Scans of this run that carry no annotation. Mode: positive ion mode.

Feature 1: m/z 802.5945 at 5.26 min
{"peak_list": {"184.073": 19,"784.582": 100,"802.592": 63}}

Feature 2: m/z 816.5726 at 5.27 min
{"peak_list": {"116.967": 1,"116.973": 2,"184.073": 18,"195.036": 32,"196.040": 12,"219.175": 7,"236.232": 1,"264.275": 2,"337.163": 3,"346.166": 1,"522.518": 3,"600.514": 2,"622.400": 1,"638.448": 1,"676.560": 4,"695.004": 1,"756.547": 26,"757.539": 4,"758.565": 31,"785.549": 1,"798.529": 3,"798.554": 8,"816.567": 100}}

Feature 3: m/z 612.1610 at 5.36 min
{"peak_list": {"207.033": 8,"223.064": 32,"225.042": 4,"266.997": 5,"281.052": 100,"297.083": 74,"299.063": 26,"355.071": 92,"371.101": 6,"373.080": 11,"505.084": 3,"595.133": 25,"612.163": 68}}

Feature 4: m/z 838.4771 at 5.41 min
{"peak_list": {"184.073": 13,"429.380": 1,"643.324": 6,"644.340": 10,"723.545": 3,"778.464": 3,"778.505": 9,"779.490": 5,"780.520": 4,"780.552": 13,"820.605": 10,"838.474": 100}}

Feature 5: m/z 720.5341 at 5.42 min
{"peak_list": {"100.114": 1,"184.073": 3,"262.255": 1,"280.266": 1,"461.790": 2,"500.484": 8,"518.495": 5,"621.345": 42,"680.433": 2,"690.993": 5,"720.535": 100}}

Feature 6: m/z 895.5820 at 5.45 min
{"peak_list": {"184.073": 16,"701.558": 100,"895.586": 19}}

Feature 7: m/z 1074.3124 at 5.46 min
{"peak_list": {"540.477": 8,"664.468": 15,"665.465": 8,"723.538": 100,"724.544": 46,"1074.318": 75}}

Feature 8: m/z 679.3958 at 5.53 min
{"peak_list": {"59.063": 44,"184.073": 100,"185.077": 21,"186.078": 8,"621.346": 24,"677.222": 5}}

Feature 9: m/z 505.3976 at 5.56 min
{"peak_list": {"59.063": 96,"470.372": 2,"505.399": 100}}

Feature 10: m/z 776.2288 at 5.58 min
{"peak_list": {"149.045": 1,"184.072": 1,"207.031": 1,"221.085": 1,"223.064": 6,"266.999": 5,"281.051": 15,"285.010": 1,"297.083": 6,"299.063": 3,"341.017": 14,"355.070": 45,"359.027": 2,"371.102": 47,"389.114": 3,"415.039": 3,"429.089": 22,"445.120": 25,"503.107": 17,"519.141": 5,"725.153": 1,"741.193": 19,"776.232": 100}}

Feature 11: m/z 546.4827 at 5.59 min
{"peak_list": {"55.056": 4,"83.085": 6,"100.114": 87,"195.040": 10,"427.314": 2,"487.243": 6,"487.283": 2,"546.477": 100}}

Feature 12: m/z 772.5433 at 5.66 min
{"peak_list": {"184.073": 12,"496.344": 1,"529.471": 1,"653.473": 3,"711.528": 1,"711.552": 1,"712.545": 12,"713.497": 1,"714.505": 1,"755.573": 1,"770.047": 1,"770.119": 1,"772.547": 100}}

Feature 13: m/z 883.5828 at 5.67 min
{"peak_list": {"184.074": 22,"689.556": 100}}

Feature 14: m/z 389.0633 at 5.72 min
{"peak_list": {"116.968": 24,"134.979": 4,"152.989": 2,"195.036": 100,"371.055": 21,"389.066": 8}}

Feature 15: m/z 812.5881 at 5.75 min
{"peak_list": {"184.074": 16,"754.537": 100,"794.605": 9,"812.599": 37}}

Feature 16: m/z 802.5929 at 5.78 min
{"peak_list": {"203.143": 4,"219.174": 100,"220.177": 67,"729.464": 7,"785.526": 38,"799.978": 2}}

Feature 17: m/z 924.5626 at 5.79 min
{"peak_list": {"184.074": 11,"730.536": 100,"924.571": 24}}

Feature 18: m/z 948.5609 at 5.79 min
{"peak_list": {"184.073": 10,"754.534": 100,"948.570": 26}}

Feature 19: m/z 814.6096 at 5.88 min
{"peak_list": {"184.074": 12,"756.552": 100,"814.603": 22}}

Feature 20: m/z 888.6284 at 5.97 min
{"peak_list": {"184.074": 11,"628.526": 2,"830.568": 100}}

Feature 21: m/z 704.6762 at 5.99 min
{"peak_list": {"86.098": 3,"125.000": 6,"184.073": 100,"185.076": 43,"686.565": 11,"702.314": 6}}

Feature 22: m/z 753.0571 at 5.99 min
{"peak_list": {"125.000": 2,"184.073": 49,"185.076": 5,"542.461": 2,"542.484": 8,"542.498": 4,"619.464": 19,"666.480": 26,"703.574": 74,"704.570": 2,"723.046": 5,"725.552": 100,"743.455": 16,"753.046": 17}}

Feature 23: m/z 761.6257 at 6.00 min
{"peak_list": {"184.073": 27,"703.573": 100,"761.623": 13}}

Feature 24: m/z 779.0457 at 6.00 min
{"peak_list": {"86.097": 3,"146.984": 11,"184.073": 59,"185.076": 8,"430.081": 3,"573.481": 18,"595.467": 82,"596.466": 5,"703.573": 12,"719.461": 100,"720.471": 7,"725.548": 3,"756.527": 4,"756.560": 33,"757.552": 57,"758.564": 28,"759.552": 15,"759.579": 5,"760.550": 9,"760.601": 3,"777.028": 3,"779.039": 12}}

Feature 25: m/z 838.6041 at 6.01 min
{"peak_list": {"184.073": 11,"780.553": 100,"838.606": 16}}

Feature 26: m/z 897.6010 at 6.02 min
{"peak_list": {"184.074": 17,"703.574": 100,"897.598": 20}}

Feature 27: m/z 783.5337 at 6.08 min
{"peak_list": {"125.001": 5,"184.074": 100,"185.077": 38,"521.341": 2,"781.054": 13}}

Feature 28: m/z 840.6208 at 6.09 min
{"peak_list": {"184.074": 11,"782.567": 100,"840.618": 19}}

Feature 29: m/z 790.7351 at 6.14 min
{"peak_list": {"184.074": 19,"369.353": 100,"386.380": 2,"404.390": 35,"607.470": 6,"649.517": 15,"731.459": 5,"732.555": 7,"756.555": 4,"757.559": 4,"780.555": 7,"781.556": 7,"782.564": 14,"783.574": 7}}

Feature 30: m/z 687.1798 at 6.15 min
{"peak_list": {"207.032": 3,"221.084": 1,"223.068": 8,"224.065": 4,"226.039": 1,"267.001": 5,"268.002": 1,"281.052": 13,"282.041": 5,"282.057": 5,"285.015": 4,"297.082": 4,"297.100": 2,"298.086": 7,"299.063": 4,"300.064": 1,"341.023": 3,"342.018": 3,"355.069": 38,"356.068": 48,"371.102": 21,"372.099": 30,"373.072": 1,"429.082": 5,"430.090": 9,"448.104": 4,"546.533": 1,"627.322": 1,"645.307": 1,"670.165": 1,"687.183": 100}}

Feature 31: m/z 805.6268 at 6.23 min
{"peak_list": {"184.074": 100,"600.506": 5,"621.487": 7,"622.488": 34,"645.481": 4,"745.476": 7,"746.480": 37,"769.477": 6,"782.570": 29,"783.571": 4,"784.570": 4,"787.608": 5}}

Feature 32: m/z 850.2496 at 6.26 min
{"peak_list": {"184.074": 1,"221.084": 1,"223.065": 4,"266.999": 3,"281.050": 7,"285.008": 1,"297.081": 4,"299.062": 2,"341.018": 8,"355.070": 41,"359.025": 2,"371.100": 29,"415.035": 2,"429.087": 16,"445.120": 17,"503.103": 5,"519.138": 4,"577.120": 3,"806.570": 4,"815.211": 14,"850.248": 100}}

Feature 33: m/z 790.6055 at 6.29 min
{"peak_list": {"184.073": 62,"369.353": 4,"649.523": 7,"732.550": 100,"757.540": 2,"758.561": 2,"782.568": 52,"783.569": 2}}

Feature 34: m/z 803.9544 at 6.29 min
{"peak_list": {"184.074": 47,"185.076": 4,"782.569": 100,"783.573": 98,"784.574": 19}}

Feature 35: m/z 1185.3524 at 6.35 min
{"peak_list": {"184.073": 9,"758.567": 14,"759.567": 5,"771.571": 2,"780.548": 6,"781.545": 5,"782.564": 100,"783.566": 13,"784.567": 2,"794.570": 5,"804.526": 3,"804.554": 7,"805.553": 7,"806.566": 57,"807.567": 7,"808.583": 6,"829.559": 5,"830.562": 3}}

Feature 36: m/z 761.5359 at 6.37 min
{"peak_list": {"125.000": 2,"184.073": 100,"185.077": 44,"186.078": 31,"187.080": 4,"758.564": 4,"759.131": 5}}

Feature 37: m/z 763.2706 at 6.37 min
{"peak_list": {"125.000": 11,"127.000": 2,"184.073": 100,"185.076": 50,"186.077": 49,"187.079": 14,"188.082": 10,"758.540": 3,"758.568": 9,"761.583": 25}}

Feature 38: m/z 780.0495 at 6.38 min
{"peak_list": {"184.073": 56,"185.076": 7,"579.528": 2,"721.471": 2,"758.567": 69,"759.570": 100,"760.573": 42}}

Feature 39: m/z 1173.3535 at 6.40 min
{"peak_list": {"184.072": 12,"758.573": 62,"759.575": 14,"760.589": 3,"780.547": 23,"781.554": 6,"782.568": 100,"783.570": 15,"794.582": 3,"796.576": 2,"804.555": 8,"805.535": 4,"805.572": 4,"806.569": 46,"808.572": 6,"808.606": 2,"830.560": 9,"1173.340": 19}}

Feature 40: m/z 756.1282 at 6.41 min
{"peak_list": {"184.072": 100,"185.077": 8,"186.082": 3,"736.573": 6}}

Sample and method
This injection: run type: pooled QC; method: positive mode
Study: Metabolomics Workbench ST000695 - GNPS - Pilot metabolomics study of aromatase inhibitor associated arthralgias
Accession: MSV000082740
